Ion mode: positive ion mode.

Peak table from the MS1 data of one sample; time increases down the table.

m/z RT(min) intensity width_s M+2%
171.995 6.70 3.4e1 22 -
154.991 6.71 5.0e1 6 -
182.980 6.71 4.4e1 5 -
154.992 6.93 5.9e1 11 -
141.962 6.96 9.2e1 61 -
112.018 6.99 5.4e1 64 -
111.985 7.05 4.9e1 47 -
130.010 7.07 8.4e1 141 -
186.959 7.08 1.1e2 99 -
102.016 7.13 5.7e1 27 -
182.977 7.15 5.2e1 9 -
154.992 7.16 5.4e1 7 -
159.971 7.22 3.6e1 4 -
158.005 7.24 1.2e2 199 -
226.181 7.31 8.2e1 4 -
130.010 7.31 7.8e1 26 -
102.014 7.35 5.6e1 23 -
182.975 7.39 3.5e1 4 -
169.980 7.40 3.6e1 20 -
171.994 7.46 3.4e1 15 -
139.991 7.48 3.4e1 15 -
111.984 7.48 4.2e1 17 -
128.954 7.63 9.9e1 195 -
102.014 7.69 5.8e1 7 -
143.040 7.72 3.5e1 20 -
141.964 7.73 7.3e1 3 -
111.986 7.74 4.5e1 7 -
182.978 7.76 5.1e1 6 -
154.990 7.82 6.0e1 3 -
102.015 7.86 4.7e1 11 -
110.020 7.90 6.5e1 235 -
169.981 7.90 4.5e1 21 -
111.987 7.91 3.8e1 4 -
159.968 7.92 3.4e1 4 -
182.981 7.95 5.2e1 3 -
141.962 7.96 8.4e1 82 -
102.016 7.96 4.1e1 3 -
482.224 7.97 6.6e1 5 -
518.101 7.97 4.5e1 7 -
335.060 7.97 4.2e1 4 -
482.214 7.98 6.0e1 8 -
317.050 7.98 3.4e1 4 -
154.990 8.03 5.6e1 11 -
169.979 8.03 3.4e1 4 -
111.985 8.17 4.9e1 40 -
159.971 8.20 3.5e1 4 -
228.197 8.24 9.8e1 15 -
102.015 8.25 5.7e1 41 -
154.990 8.32 5.9e1 25 -
159.971 8.39 3.4e1 8 -
182.978 8.43 4.7e1 2 -
156.972 8.46 3.5e1 13 -
154.992 8.64 5.3e1 13 -
159.968 8.68 3.5e1 11 -
169.984 8.70 3.9e1 4 -
139.987 8.79 3.5e1 4 -
154.993 8.81 5.1e1 6 -
184.989 8.83 3.4e1 7 -
159.969 8.85 3.7e1 31 -
128.954 8.88 9.0e1 34 -
182.977 8.89 5.3e1 17 -
139.991 8.90 3.9e1 28 -
790.363 8.94 1.5e2 5 -
267.123 8.94 1.3e2 8 -
121.066 8.94 1.2e2 9 -
486.094 8.94 8.6e1 7 19
409.158 8.94 7.3e1 10 -
474.243 8.95 1.2e2 16 13
466.214 8.95 8.8e1 9 -
425.133 8.95 8.2e1 8 -
281.103 8.95 6.0e1 11 -
466.220 8.96 9.0e1 7 -
432.232 8.96 1.1e2 5 -
169.980 8.96 3.9e1 45 -
184.987 8.96 3.7e1 11 -
369.166 8.99 4.4e1 4 -
288.288 9.02 5.3e1 4 -
141.963 9.11 8.1e1 19 -
111.985 9.12 4.4e1 47 -
389.182 9.12 4.8e1 12 -
474.237 9.15 6.9e1 6 -
182.975 9.17 4.9e1 5 -
102.015 9.17 4.4e1 45 -
154.993 9.23 5.7e1 7 -
186.959 9.23 1.2e2 117 -
288.290 9.26 1.1e2 13 -
404.203 9.26 6.6e1 9 -
425.133 9.31 3.9e1 6 -
139.989 9.32 3.9e1 35 -
389.188 9.32 3.7e1 3 -
409.156 9.33 4.2e1 6 -
409.162 9.34 3.7e1 5 -
149.954 9.34 3.4e1 9 -
242.286 9.35 8.4e1 6 -
154.987 9.35 5.0e1 5 -
182.980 9.35 4.5e1 5 -
111.987 9.35 4.4e1 9 -
432.235 9.36 6.5e1 13 -
186.960 9.38 1.1e2 49 -
128.954 9.39 8.3e1 16 -
186.961 9.42 1.0e2 6 -
149.957 9.45 3.5e1 6 -
111.983 9.46 3.6e1 6 -
182.974 9.50 4.3e1 6 -
182.979 9.51 4.6e1 11 -
111.986 9.52 4.8e1 7 -
128.954 9.53 9.0e1 93 -
154.989 9.55 5.5e1 8 -
184.988 9.56 3.7e1 7 -
111.988 9.67 3.4e1 4 -
149.956 9.70 3.5e1 3 -
141.962 9.74 7.9e1 28 -
184.984 9.74 3.8e1 5 -
111.984 9.78 4.2e1 22 -
182.987 9.82 3.7e1 3 -
325.237 9.83 4.1e1 7 -
154.990 9.89 5.4e1 8 -
141.961 9.90 6.8e1 9 -
288.288 9.95 3.4e1 9 -
182.978 10.00 5.0e1 5 -
154.993 10.01 5.0e1 6 -
184.985 10.11 4.1e1 18 -
154.991 10.16 5.1e1 11 -
100.509 10.18 4.4e1 13 -
184.984 10.20 3.7e1 2 -
139.991 10.22 4.2e1 16 -
186.960 10.24 1.0e2 51 -
182.978 10.25 4.9e1 4 -
101.072 10.25 3.5e1 18 -
354.283 10.33 4.8e1 4 -
111.985 10.38 4.6e1 11 -
184.985 10.39 3.7e1 5 -
354.286 10.42 3.8e1 7 -
110.020 10.43 7.2e1 214 -
184.988 10.43 3.9e1 4 -
154.994 10.46 4.7e1 4 -
184.986 10.49 3.7e1 6 -
354.281 10.52 4.2e1 9 -
154.991 10.57 4.4e1 8 -
184.991 10.57 3.7e1 3 -
130.010 10.60 7.1e1 139 -
184.989 10.66 4.3e1 8 -
149.954 10.66 3.6e1 8 -
159.967 10.69 3.5e1 9 -
141.962 10.74 7.9e1 48 -
182.979 10.78 4.8e1 5 -
182.975 10.85 5.0e1 9 -
139.991 10.89 5.9e1 25 -
154.988 10.91 4.3e1 7 -
184.986 10.93 4.7e1 3 -
184.989 10.98 3.8e1 3 -
158.005 10.99 1.1e2 136 -
154.992 11.14 4.9e1 3 -
149.954 11.15 3.4e1 14 -
154.989 11.26 4.7e1 13 -
184.984 11.31 5.2e1 10 -
184.988 11.34 5.5e1 22 -
154.994 11.37 4.3e1 10 -
182.974 11.37 5.0e1 3 -
149.958 11.39 3.8e1 4 -
335.276 11.44 3.6e1 18 -
154.988 11.50 5.5e1 4 -
128.952 11.57 4.3e1 4 -
141.963 11.64 6.8e1 12 -
139.991 11.66 5.6e1 39 -
100.510 11.66 4.5e1 80 -
154.992 11.74 3.6e1 11 -
186.959 11.75 6.5e1 10 -
616.463 11.75 4.1e1 7 -
182.975 11.77 5.3e1 4 -
335.276 11.79 4.7e1 11 -
528.406 11.84 1.0e2 8 -
396.334 11.84 5.4e1 5 -
484.380 11.86 1.2e2 10 -
366.320 11.90 5.4e1 10 -
440.357 11.91 1.1e2 5 -
186.965 11.92 6.9e1 5 -
184.987 11.92 6.1e1 32 -
445.315 11.93 3.7e1 28 -
396.328 11.95 6.5e1 16 -
335.277 11.95 6.5e1 8 -
485.384 11.95 4.2e1 11 -
379.308 11.96 5.4e1 6 -
149.955 11.97 3.9e1 30 -
141.961 11.98 6.5e1 7 -
186.963 11.99 7.2e1 12 -
379.300 12.00 6.2e1 15 -
128.953 12.02 3.7e1 28 -
366.323 12.03 6.4e1 5 -
529.413 12.03 4.5e1 10 -
380.328 12.03 3.8e1 7 -
542.418 12.03 5.3e1 37 -
467.348 12.06 3.6e1 10 -
143.963 12.06 3.4e1 39 -
616.455 12.07 5.6e1 19 -
335.275 12.08 6.3e1 5 -
485.378 12.08 4.7e1 8 -
498.393 12.09 7.6e1 29 -
586.447 12.13 3.6e1 17 -
184.990 12.14 5.6e1 5 -
572.429 12.15 1.0e2 32 -
616.451 12.15 6.3e1 6 -
401.283 12.16 3.6e1 11 -
485.388 12.17 4.5e1 6 -
186.967 12.18 7.1e1 8 -
467.355 12.18 4.3e1 7 -
573.426 12.18 3.4e1 7 -
528.404 12.19 1.4e2 23 -
454.369 12.19 8.2e1 28 -
149.956 12.20 3.6e1 7 -
366.328 12.21 6.4e1 2 -
401.288 12.22 5.1e1 9 -
440.353 12.24 1.5e2 29 -
410.347 12.24 8.3e1 28 -
396.330 12.24 7.8e1 20 -
379.307 12.24 7.1e1 6 -
485.374 12.24 5.1e1 6 -
380.323 12.24 4.8e1 17 -
423.331 12.24 4.5e1 7 -
424.351 12.24 4.0e1 7 -
291.252 12.24 3.5e1 6 -
184.989 12.25 7.6e1 30 -
335.279 12.27 7.7e1 19 -
380.330 12.27 5.3e1 7 -
441.357 12.27 4.2e1 13 -
366.320 12.28 6.1e1 6 -
572.431 12.28 5.1e1 18 -
128.953 12.32 3.4e1 5 -
186.963 12.35 6.6e1 2 -
141.961 12.35 4.7e1 7 -
149.953 12.35 3.6e1 6 -
158.964 12.38 9.7e1 6 -
440.350 12.40 6.5e1 4 -
186.969 12.40 6.1e1 5 -
410.346 12.41 4.9e1 13 -
158.965 12.42 9.9e1 54 -
454.372 12.42 4.7e1 4 -
498.400 12.43 4.1e1 6 -
184.987 12.44 6.9e1 4 -
223.991 12.45 3.5e1 10 -
454.366 12.46 4.5e1 4 -
484.375 12.46 6.7e1 3 -
141.989 12.51 3.7e1 12 -
484.382 12.52 6.5e1 8 -
279.161 12.52 4.9e1 15 -
115.967 12.53 4.3e1 105 -
556.434 12.54 4.4e1 5 -
130.011 12.55 5.2e1 34 -
396.332 12.55 3.9e1 7 -
600.462 12.56 4.7e1 11 -
141.961 12.57 7.1e1 14 -
600.454 12.57 3.7e1 6 -
182.973 12.58 6.5e1 12 -
600.460 12.62 4.1e1 10 -
143.962 12.64 4.2e1 17 -
396.335 12.64 4.1e1 7 -
140.998 12.64 3.6e1 18 -
149.958 12.65 3.9e1 20 -
149.026 12.67 1.3e2 26 -
440.354 12.68 4.8e1 5 -
279.157 12.68 4.2e1 3 -
396.335 12.74 3.7e1 3 -
186.973 12.76 7.7e1 7 -
556.431 12.76 4.7e1 11 -
113.017 12.76 3.6e1 46 -
154.969 12.76 3.4e1 7 -
512.413 12.77 5.4e1 5 -
454.372 12.79 4.5e1 6 -
468.383 12.79 5.5e1 21 -
335.280 12.79 4.2e1 31 -
484.378 12.81 6.3e1 27 -
149.956 12.81 4.1e1 6 -
556.431 12.82 4.5e1 2 -
182.970 12.83 7.6e1 14 -
141.986 12.84 5.0e1 11 -
141.964 12.85 6.8e1 11 -
228.232 12.85 3.6e1 5 -
572.441 12.86 3.6e1 4 -
424.360 12.89 4.7e1 13 -
440.358 12.90 5.5e1 16 -
572.425 12.90 3.7e1 7 -
468.379 12.90 5.9e1 12 -
182.966 12.91 6.2e1 3 -
512.403 12.91 5.2e1 18 -
498.400 12.92 3.8e1 7 -
528.404 12.93 4.8e1 15 -
556.432 12.94 4.8e1 19 -
186.972 12.96 7.4e1 14 -
223.994 12.96 4.5e1 4 -
394.348 12.96 3.5e1 8 -
141.961 12.98 4.7e1 8 -
498.393 12.99 3.5e1 17 -
396.337 13.01 5.2e1 18 -
454.371 13.01 4.3e1 17 -
223.989 13.05 6.2e1 15 -
141.987 13.06 3.9e1 4 -
182.970 13.07 7.7e1 4 -
186.982 13.08 6.3e1 5 -
424.367 13.09 4.1e1 7 -
572.433 13.09 3.8e1 7 -
410.356 13.10 5.4e1 4 -
614.462 13.11 3.8e1 5 -
143.966 13.13 4.9e1 6 -
468.368 13.13 4.7e1 4 -
484.382 13.14 6.0e1 12 -
424.355 13.15 4.3e1 4 -
184.989 13.16 1.2e2 44 -
512.397 13.16 4.5e1 9 -
366.325 13.16 3.9e1 4 -
570.442 13.16 3.6e1 6 -
101.072 13.17 5.8e1 72 -
143.963 13.18 5.5e1 33 -
165.988 13.18 3.7e1 33 -
141.962 13.20 6.9e1 9 -
410.357 13.22 5.3e1 10 -
570.453 13.23 4.3e1 4 -
526.415 13.23 4.2e1 11 -
410.350 13.23 5.2e1 10 -
154.976 13.23 4.6e1 12 -
186.975 13.24 7.0e1 11 -
140.959 13.24 3.4e1 17 -
424.367 13.26 4.8e1 7 -
112.519 13.26 4.3e1 56 -
102.509 13.26 3.7e1 110 -
184.987 13.27 1.0e2 5 -
396.344 13.27 5.1e1 12 -
614.485 13.27 4.8e1 5 -
526.424 13.27 4.5e1 6 -
498.398 13.28 3.9e1 4 -
440.355 13.29 5.7e1 24 -
570.445 13.29 4.4e1 6 -
149.959 13.30 4.5e1 7 -
165.991 13.30 4.4e1 4 -
526.416 13.30 4.2e1 5 -
484.374 13.32 5.4e1 8 -
658.504 13.32 3.4e1 14 -
528.410 13.33 5.5e1 4 -
424.361 13.34 4.3e1 9 -
614.467 13.34 4.1e1 3 -
113.967 13.35 4.1e1 17 -
572.434 13.36 4.1e1 7 -
702.519 13.36 3.5e1 5 -
526.423 13.37 5.9e1 4 -
440.361 13.37 4.9e1 5 -
454.367 13.40 3.9e1 5 -
440.348 13.40 5.2e1 11 -
570.453 13.40 4.5e1 5 -
526.429 13.43 5.1e1 6 -
140.998 13.45 5.4e1 41 -
482.392 13.45 4.7e1 5 -
396.343 13.45 4.4e1 7 -
158.969 13.45 5.7e1 7 -
528.405 13.46 5.5e1 8 -
572.431 13.46 4.1e1 7 -
639.270 13.47 5.7e1 17 -
498.394 13.48 3.5e1 11 -
454.364 13.50 4.3e1 7 -
335.275 13.51 4.1e1 4 -
746.546 13.51 3.8e1 6 -
512.415 13.51 3.5e1 7 -
165.988 13.55 3.9e1 5 -
512.405 13.55 3.9e1 8 -
440.353 13.56 5.1e1 3 -
186.977 13.57 6.8e1 4 -
468.381 13.57 4.3e1 5 -
410.358 13.60 6.8e1 9 -
396.341 13.60 5.2e1 5 -
438.395 13.61 4.5e1 3 -
482.396 13.61 5.2e1 6 -
149.957 13.61 4.8e1 50 -
165.990 13.61 4.3e1 5 -
600.464 13.61 3.9e1 5 -
403.228 13.61 3.9e1 13 -
153.957 13.62 3.4e1 6 -
165.986 13.63 3.5e1 7 -
111.522 13.64 8.7e1 61 -
158.965 13.64 4.9e1 15 -
422.370 13.64 4.3e1 20 -
313.908 13.65 4.2e1 7 -
411.363 13.65 3.8e1 6 -
434.369 13.65 3.5e1 8 -
572.443 13.67 4.5e1 4 -
484.379 13.68 7.1e1 19 -
513.446 13.68 3.9e1 5 -
468.382 13.69 4.8e1 8 -
396.339 13.69 4.4e1 7 -
422.376 13.72 3.7e1 5 -
498.394 13.73 3.7e1 5 -
454.383 13.75 6.0e1 4 -
746.546 13.77 9.8e1 17 -
556.437 13.77 4.2e1 4 -
335.271 13.78 3.8e1 5 -
440.356 13.79 6.7e1 18 -
141.957 13.79 3.9e1 5 -
834.587 13.80 5.3e1 5 -
524.509 13.80 3.5e1 7 -
436.391 13.81 5.1e1 9 -
542.428 13.81 3.8e1 15 -
791.569 13.81 3.6e1 7 -
658.504 13.82 1.0e2 9 -
